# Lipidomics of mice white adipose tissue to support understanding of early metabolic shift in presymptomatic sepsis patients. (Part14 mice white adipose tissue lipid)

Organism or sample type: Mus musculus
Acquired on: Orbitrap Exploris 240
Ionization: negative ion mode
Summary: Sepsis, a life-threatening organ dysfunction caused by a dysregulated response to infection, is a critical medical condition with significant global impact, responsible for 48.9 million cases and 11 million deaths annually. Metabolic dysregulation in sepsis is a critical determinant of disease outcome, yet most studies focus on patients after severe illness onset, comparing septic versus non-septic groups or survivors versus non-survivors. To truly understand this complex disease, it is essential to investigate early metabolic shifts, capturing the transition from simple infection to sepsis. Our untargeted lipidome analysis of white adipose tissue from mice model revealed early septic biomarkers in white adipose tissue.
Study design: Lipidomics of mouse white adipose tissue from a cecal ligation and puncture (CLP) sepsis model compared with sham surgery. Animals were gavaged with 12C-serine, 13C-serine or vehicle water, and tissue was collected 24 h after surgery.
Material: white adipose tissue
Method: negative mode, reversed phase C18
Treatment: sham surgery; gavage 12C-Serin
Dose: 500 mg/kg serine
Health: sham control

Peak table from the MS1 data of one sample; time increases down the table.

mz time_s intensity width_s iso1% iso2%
501.946 56 9.0e4 4 - -
491.998 58 1.7e5 4 - -
473.073 58 1.6e5 5 - -
481.969 58 7.9e4 4 - -
293.179 58 3.5e5 3 19 -
225.025 58 2.7e5 4 - -
402.974 58 1.6e5 4 - -
252.996 59 9.3e4 7 - -
221.889 59 9.0e4 9 - -
533.059 60 1.6e5 5 45 -
501.099 60 1.3e5 4 - -
233.155 60 1.2e5 4 - -
236.759 60 8.3e4 73 - -
562.012 60 1.6e5 5 43 36
518.968 60 1.1e5 3 - -
519.005 61 1.2e5 4 46 -
359.084 61 1.2e5 3 - -
489.050 62 4.8e5 4 32 18
507.974 62 4.4e5 4 36 49
493.923 62 1.6e5 3 35 45
518.004 62 1.6e5 4 - -
551.983 62 1.6e5 6 44 61
565.012 62 7.6e4 5 - -
533.997 63 2.7e5 5 - -
293.212 63 1.8e5 4 - -
475.053 63 1.1e5 6 - -
525.966 64 4.8e5 3 46 -
517.934 64 2.4e5 3 - -
425.053 64 2.2e5 4 - -
295.228 64 1.7e5 3 - -
427.050 64 1.4e5 3 - -
519.078 64 1.7e5 4 51 -
754.093 64 1.5e5 3 - -
476.072 64 1.2e5 3 - -
624.049 64 1.2e5 3 - -
571.973 65 5.8e5 5 36 50
864.090 65 5.4e5 3 80 -
534.969 65 5.1e5 4 31 39
544.997 65 4.9e5 5 34 19
203.087 65 4.6e5 4 - -
509.966 65 4.4e5 4 29 -
845.165 65 4.1e5 3 85 56
582.002 65 4.0e5 4 45 21
530.024 65 3.7e5 5 55 -
571.054 65 3.6e5 4 39 -
600.007 65 3.2e5 4 48 29
547.073 65 3.2e5 5 58 25
547.939 65 2.9e5 5 35 110
589.978 65 2.8e5 5 32 57
564.330 65 2.4e5 3 - -
553.049 65 2.3e5 3 45 -
475.071 65 2.0e5 5 - -
203.074 65 2.0e5 3 - -
477.067 65 1.8e5 4 - -
546.073 65 1.7e5 4 - -
869.080 65 1.6e5 2 - -
538.981 65 1.5e5 5 - -
827.118 65 1.5e5 2 - -
551.934 65 1.4e5 4 122 -
576.027 65 1.4e5 3 - -
565.998 65 1.2e5 4 55 54
555.969 65 1.2e5 5 49 -
505.943 65 1.1e5 5 - -
227.495 65 1.1e5 3 - -
540.979 65 9.8e4 4 - -
593.122 65 9.8e4 7 - -
201.071 65 9.5e4 5 - -
530.945 65 9.4e4 6 - -
501.904 66 2.4e5 4 28 -
549.010 66 1.7e5 5 57 -
378.918 66 8.9e4 18 - -
536.043 66 8.9e4 3 - -
619.787 66 8.8e4 12 - -
614.020 66 7.7e4 4 - -
339.200 66 5.4e5 7 22 -
337.205 66 1.6e5 3 - -
419.050 67 9.6e4 3 - -
543.916 67 8.2e4 3 - -
297.243 68 1.1e5 5 26 -
398.072 68 7.8e4 3 - -
553.981 68 9.3e4 7 - -
528.273 69 2.0e5 3 20 -
533.058 69 1.2e5 11 - -
609.038 70 1.9e5 3 46 37
303.939 70 1.2e5 17 - -
617.934 70 8.6e4 3 51 104
263.889 71 8.2e4 28 - -
381.231 71 8.0e4 3 - -
217.866 72 2.6e5 19 - -
215.868 73 3.7e5 21 - -
239.949 73 1.6e5 18 - -
502.138 73 1.2e5 21 - -
297.047 74 1.2e5 4 - -
221.842 74 4.4e5 20 - -
626.002 74 1.0e5 5 42 75
219.845 75 6.6e5 19 - -
255.822 75 1.3e5 30 - -
207.837 76 4.6e5 19 - -
371.066 76 1.1e5 3 - -
549.053 76 1.1e5 3 - -
283.031 76 4.3e5 4 - -
501.940 76 2.9e5 4 31 12
505.980 76 1.6e5 4 40 -
557.956 76 1.1e5 4 37 63
284.031 76 1.0e5 4 - -
516.008 76 7.6e4 3 37 -
305.936 77 9.3e4 18 - -
209.834 78 1.7e5 21 - -
229.920 78 1.7e5 35 - -
231.918 78 1.2e5 27 - -
473.282 78 2.4e5 3 26 -
261.892 78 1.2e5 30 - -
205.840 80 4.6e5 19 - -
472.082 80 7.8e4 5 - -
470.085 80 9.7e4 5 - -
373.045 81 6.3e5 3 24 -
587.960 81 4.6e5 3 38 66
562.012 81 3.9e5 3 - -
519.995 81 3.0e5 5 40 -
563.069 81 2.7e5 4 46 26
534.968 81 1.6e5 5 38 49
499.072 81 1.5e5 3 43 64
828.112 81 1.5e5 4 58 41
597.988 81 1.5e5 3 43 -
571.054 81 1.1e5 5 - -
446.088 81 8.3e4 3 - -
591.953 81 7.8e4 3 - -
515.956 82 5.0e5 5 30 13
417.135 82 3.3e5 4 23 -
426.031 82 3.0e5 4 23 67
436.060 82 2.6e5 3 19 32
581.997 82 2.2e5 4 41 -
579.063 82 2.1e5 3 39 -
544.997 82 2.1e5 5 33 28
571.971 82 1.8e5 5 48 74
530.024 82 1.2e5 5 32 -
223.840 82 8.7e4 21 - -
564.009 82 8.2e4 3 - -
540.331 82 1.0e5 4 - -
201.802 82 9.3e4 19 - -
475.071 82 9.0e4 5 - -
257.819 83 1.4e5 30 - -
219.892 83 1.0e5 34 - -
221.889 83 8.7e4 18 - -
591.986 84 4.8e5 3 40 31
571.929 84 4.5e5 3 45 95
229.874 84 2.0e5 20 - -
575.924 84 1.5e5 2 - -
549.014 84 1.3e5 4 - -
569.938 84 1.2e5 3 - -
579.963 84 8.8e4 3 - -
447.064 84 2.5e5 5 - -
225.008 84 1.9e5 5 - -
449.061 84 9.1e4 3 - -
902.131 85 3.2e5 2 - -
962.098 85 2.1e5 2 - -
904.129 85 1.7e5 5 - -
227.492 85 9.7e4 7 - -
421.226 85 9.0e4 8 - -
656.021 86 6.1e5 4 53 27
549.090 86 3.1e5 5 34 -
572.384 86 2.3e5 4 - -
641.377 86 1.7e5 5 - -
203.074 86 1.7e5 5 - -
201.071 86 1.6e5 4 - -
640.016 86 1.5e5 6 63 -
690.036 86 1.3e5 3 - -
448.065 86 1.2e5 7 - -
614.996 86 1.2e5 5 - -
703.348 86 1.2e5 5 - -
378.858 86 9.0e4 9 - -
305.917 86 8.7e4 23 - -
608.988 86 6.0e5 5 46 70
619.016 86 4.7e5 5 55 30
645.073 86 4.7e5 5 44 33
604.042 86 4.5e5 5 52 -
224.027 86 4.2e5 3 - -
240.059 86 4.1e5 4 - -
974.155 86 3.9e5 3 63 -
674.025 86 3.7e5 5 41 29
497.092 86 3.5e5 4 - -
225.025 86 3.5e5 4 - -
627.067 86 3.5e5 5 58 39
551.087 86 3.4e5 4 - -
241.056 86 2.9e5 3 - -
487.112 86 1.7e5 3 - -
509.100 86 1.5e5 3 - -
544.038 86 1.5e5 3 - -
1438.272 86 1.1e5 3 - -
561.041 86 1.0e5 3 - -
650.045 86 9.9e4 5 - -
698.068 86 9.4e4 4 - -
1011.132 86 7.9e4 3 - -
621.092 87 5.7e5 5 52 17
583.985 87 5.0e5 5 49 -
663.996 87 4.1e5 5 46 47
463.095 87 2.8e5 5 47 -
620.093 87 2.6e5 4 - -
593.097 87 2.5e5 5 48 37
612.999 87 2.4e5 4 - -
